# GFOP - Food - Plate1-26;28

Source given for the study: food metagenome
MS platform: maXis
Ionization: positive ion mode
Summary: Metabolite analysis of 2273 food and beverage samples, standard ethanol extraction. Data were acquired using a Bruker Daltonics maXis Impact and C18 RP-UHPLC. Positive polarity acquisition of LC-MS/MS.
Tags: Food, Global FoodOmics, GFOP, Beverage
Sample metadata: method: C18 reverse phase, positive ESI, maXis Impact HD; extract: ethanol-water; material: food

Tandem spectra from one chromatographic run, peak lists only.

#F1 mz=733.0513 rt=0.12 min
115.0402=6
131.0018=30
149.0142=26
167.0232=7
377.0170=39
602.0219=10
622.0279=100
623.0237=8
644.0137=32

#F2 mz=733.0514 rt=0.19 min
112.9907=6
131.0003=27
149.0099=20
377.0162=22
602.0231=18
622.0305=100
623.0312=13
640.9998=6
644.0108=62
645.0118=13

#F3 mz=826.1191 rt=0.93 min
188.0704=28
189.0752=3
203.0523=5
205.0974=15
206.1019=1
540.0010=2
621.9310=2
622.0292=100
623.0311=16
624.0361=2
644.0097=3

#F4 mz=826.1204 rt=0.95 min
159.0925=1
188.0707=27
189.0753=3
203.0533=7
205.0980=14
206.1002=2
540.0074=2
622.0286=100
623.0317=15
624.0324=2
644.0128=4

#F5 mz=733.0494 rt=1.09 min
115.0368=25
131.0028=38
149.0107=65
167.0229=16
377.0168=51
602.0172=17
622.0244=100
623.0270=15
644.0148=85

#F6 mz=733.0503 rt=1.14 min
131.0040=30
149.0109=30
167.0218=10
377.0169=70
622.0262=100
623.0270=11
644.0108=47

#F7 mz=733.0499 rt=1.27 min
131.0018=43
149.0113=32
377.0209=34
386.0237=10
602.0231=16
622.0256=100
623.0314=14
644.0071=42

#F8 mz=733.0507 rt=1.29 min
115.0373=8
131.0012=33
149.0127=38
167.0274=8
377.0157=36
602.0149=16
621.9619=8
622.0300=100
623.0343=24
644.0107=44

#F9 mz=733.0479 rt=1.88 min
131.0020=39
149.0109=37
167.0219=9
377.0155=38
602.0215=17
622.0305=100
623.0324=28
644.0073=70
645.0149=13

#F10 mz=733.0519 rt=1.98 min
131.0030=35
149.0109=27
167.0223=15
377.0167=48
386.0149=9
622.0312=100
623.0353=16
640.9876=9
644.0129=36

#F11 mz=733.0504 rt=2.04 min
131.0016=31
149.0122=38
167.0257=15
377.0172=31
386.0232=11
602.0240=18
622.0305=100
623.0500=15
624.0468=9
644.0112=37

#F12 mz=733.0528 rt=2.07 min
115.0384=23
131.0022=44
149.0143=23
167.0235=17
377.0201=55
602.0264=19
622.0266=100
623.0333=24
644.0134=71
645.0164=11

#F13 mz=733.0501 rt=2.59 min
131.0011=83
149.0117=37
167.0237=13
377.0153=39
602.0237=19
622.0306=100
623.0277=25
644.0069=76

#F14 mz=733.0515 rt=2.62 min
131.0020=46
149.0135=41
377.0186=55
602.0205=12
622.0299=100
623.0323=15
644.0103=63

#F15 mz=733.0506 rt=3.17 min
131.0023=32
149.0113=27
167.0232=7
377.0171=38
602.0208=9
622.0281=100
623.0334=10
644.0084=47

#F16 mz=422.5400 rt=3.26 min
98.9737=14
112.9925=14
131.0012=100
149.0126=49
291.9455=16
331.9524=15

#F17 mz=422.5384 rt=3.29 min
98.9757=16
112.9915=17
131.0018=100
149.0118=85
167.0235=22

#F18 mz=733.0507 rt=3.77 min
131.0002=32
149.0120=40
377.0180=64
413.2409=16
602.0300=13
622.0284=100
623.0248=9
644.0136=40

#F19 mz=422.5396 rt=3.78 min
112.9931=11
125.9891=13
131.0029=100
149.0124=72
167.0202=22
393.9741=11

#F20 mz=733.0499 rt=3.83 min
131.0008=33
149.0109=25
377.0165=31
386.0247=8
602.0244=7
622.0305=100
623.0264=11
644.0110=36
645.0225=8
677.9858=7

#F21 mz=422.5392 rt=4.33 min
112.9902=19
131.0005=100
149.0136=60
167.0226=30
415.9725=15

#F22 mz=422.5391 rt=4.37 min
131.0022=100
149.0116=84
308.4932=26
328.4930=45
385.0460=30

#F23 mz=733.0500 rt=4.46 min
131.0011=35
149.0108=28
167.0201=10
377.0162=49
602.0229=10
622.0312=100
623.0224=18
644.0143=25

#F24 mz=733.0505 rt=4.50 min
131.0017=71
149.0118=35
167.0225=15
377.0157=51
386.0154=13
602.0245=17
622.0311=100
623.0268=23
644.0134=49

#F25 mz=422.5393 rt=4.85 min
112.9903=9
131.0021=100
149.0124=39
167.0235=26
377.0195=10
393.9695=13

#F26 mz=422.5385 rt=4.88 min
112.9918=16
131.0010=100
149.0128=78
167.0248=15
377.0100=11

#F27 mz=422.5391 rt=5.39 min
112.9901=15
131.0012=100
149.0115=50
167.0264=16
297.9895=13
393.9713=17

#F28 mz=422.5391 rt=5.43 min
98.9754=13
112.9924=18
116.9856=14
118.9995=13
131.0010=100
149.0130=63
167.0201=20
377.0185=11

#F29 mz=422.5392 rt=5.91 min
131.0014=100
149.0115=100
167.0228=21
415.9738=14

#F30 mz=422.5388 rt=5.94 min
112.9915=13
131.0011=100
149.0122=59
167.0220=22
331.9567=12
393.9724=31

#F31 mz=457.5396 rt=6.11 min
177.0063=4
212.2335=2
230.2475=100
231.2510=15
293.0431=2

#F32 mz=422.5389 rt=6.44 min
131.0021=100
149.0130=65
167.0232=35
231.0003=15

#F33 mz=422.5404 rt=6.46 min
131.0029=100
149.0133=97
167.0229=42
393.9681=14

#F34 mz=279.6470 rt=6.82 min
81.0676=5
86.0976=16
95.0867=4
104.1074=47
112.9928=16
118.9191=7
125.0016=25
131.0032=21
136.9292=17
139.0324=9
149.0141=6
154.9422=25
158.0392=9
162.9474=21
163.0156=9
166.0643=14
172.9524=11
180.9575=27
181.0234=4
184.0731=100
190.9653=6
192.9615=8
198.9672=13
210.9692=8
216.9811=14
228.9780=8
236.9837=4
240.1014=11
258.0375=6

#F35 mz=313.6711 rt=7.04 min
86.0992=11
104.1078=40
105.0332=14
112.9908=36
124.9996=14
131.0015=38
136.9286=11
139.0321=11
149.0121=35
149.0583=53
154.9420=25
158.0380=17
162.9497=17
163.0177=11
167.0441=15
172.9509=9
180.9582=29
181.0241=10
184.0719=100
192.9559=17
198.9694=23
210.9690=21
212.2407=10
216.9789=11
228.9798=9
258.0436=9
268.1537=10
295.1933=8
296.0561=8
296.2022=9

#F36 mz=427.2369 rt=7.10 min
131.0004=4
317.1769=38
318.1819=8
335.1894=100
336.1929=18
337.1841=6
339.2208=5
353.2002=45
354.1996=6

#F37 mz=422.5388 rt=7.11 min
131.0018=100
149.0134=68
167.0228=24
233.0316=23
335.1855=32
341.2631=53
342.2702=24
353.1983=17

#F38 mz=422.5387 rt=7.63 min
85.0285=27
112.9895=22
131.0007=100
149.0139=69
167.0232=21

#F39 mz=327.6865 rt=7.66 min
104.1073=18
112.9914=28
124.9996=8
131.0013=24
136.9305=9
139.0328=7
149.0139=15
154.9400=8
158.0432=5
162.9476=8
167.0449=15
180.9589=16
184.0740=100
192.9555=11
198.9702=18
210.9669=9
216.9783=6
228.9794=13
240.0294=8
240.0988=15
254.9971=9
256.0055=5
296.0605=7
314.0674=6
323.2260=6

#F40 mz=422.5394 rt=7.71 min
131.0027=100
137.0451=27
149.0100=79
167.0230=29
420.2836=21
